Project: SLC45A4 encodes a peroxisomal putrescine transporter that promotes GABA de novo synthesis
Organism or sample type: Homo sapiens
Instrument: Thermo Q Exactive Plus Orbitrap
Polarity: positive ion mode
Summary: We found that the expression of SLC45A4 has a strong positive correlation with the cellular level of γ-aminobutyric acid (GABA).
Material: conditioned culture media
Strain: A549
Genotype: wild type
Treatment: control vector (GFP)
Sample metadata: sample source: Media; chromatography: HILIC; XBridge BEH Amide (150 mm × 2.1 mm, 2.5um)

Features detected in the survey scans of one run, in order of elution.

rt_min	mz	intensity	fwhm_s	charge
12.86	262.982	5.1e4	49	-
12.88	158.097	4.2e4	19	-
12.88	225.072	6.2e4	103	-
12.88	179.128	3.9e4	3	-
12.89	147.169	1.6e5	39	-
12.89	175.001	6.0e4	77	-
12.89	650.396	4.4e4	6	-
12.91	129.139	1.3e5	40	-
12.92	248.170	4.4e4	34	-
12.92	222.055	4.3e4	38	-
12.92	584.356	4.1e4	5	-
12.93	203.223	4.8e4	32	-
12.94	150.179	9.6e4	39	-
12.94	167.049	6.2e4	44	-
12.94	105.043	4.9e4	94	-
12.97	151.197	9.5e4	39	-
12.97	174.149	3.8e4	8	-
12.98	187.058	1.8e5	349	-
12.98	134.118	4.7e4	65	-
12.98	197.128	3.9e4	24	-
12.98	206.028	3.9e4	18	-
12.99	247.004	6.0e4	33	-
12.99	342.176	4.1e4	9	-
13.00	166.052	4.4e4	33	-
13.00	99.092	3.9e4	5	-
13.01	213.160	4.1e4	29	-
13.01	184.046	5.0e4	30	-
13.02	184.889	6.6e4	43	-
13.02	127.123	4.0e4	28	-
13.04	370.244	4.2e4	48	-
13.06	113.108	1.2e5	705	-
13.06	94.066	4.0e4	28	-
13.07	226.165	4.0e4	11	-
13.07	213.160	4.1e4	14	-
13.08	87.067	7.0e4	212	-
13.09	215.053	3.8e4	18	-
13.10	174.149	4.3e4	2	-
13.10	372.259	4.1e4	24	-
13.10	240.108	4.1e4	10	-
13.10	151.087	3.9e4	3	-
